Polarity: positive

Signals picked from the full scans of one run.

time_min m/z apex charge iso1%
0.84 530.460 8.7e4 - -
0.85 525.451 1.0e5 - -
0.85 516.446 8.1e4 - -
0.90 579.492 1.4e5 1 52
0.90 563.404 1.1e5 - -
0.90 574.522 1.0e5 - -
0.91 597.556 8.7e4 - -
0.91 576.384 8.0e4 - -
0.92 561.486 4.5e5 - -
0.92 561.373 2.5e5 1 46
0.92 560.869 1.4e5 - -
0.92 583.491 1.1e5 - -
0.92 575.575 8.4e4 - -
0.92 562.868 7.4e4 - -
0.94 551.354 4.9e5 - -
0.94 567.330 4.6e5 - -
0.94 571.504 3.7e5 - -
0.94 550.416 1.8e5 - -
0.94 591.527 1.7e5 1 45
0.94 577.590 9.2e4 - -
0.94 563.353 8.1e4 - -
0.95 559.289 1.2e6 - -
0.95 550.628 7.4e5 - -
0.95 574.357 5.8e5 - -
0.95 567.572 5.6e5 - -
0.95 591.393 1.7e5 - -
0.95 585.524 1.7e5 - -
0.95 554.339 1.6e5 - -
0.95 577.336 1.2e5 - -
0.95 596.339 1.1e5 - -
0.95 579.348 8.7e4 - -
0.95 593.549 8.4e4 - -
0.95 573.410 8.2e4 - -
0.95 570.319 7.4e4 - -
0.96 555.511 7.8e5 - -
0.96 577.370 7.6e5 1 32
0.96 562.452 4.1e5 - -
0.96 583.291 3.1e5 1 50
0.96 558.406 2.9e5 - -
0.96 575.261 2.7e5 - -
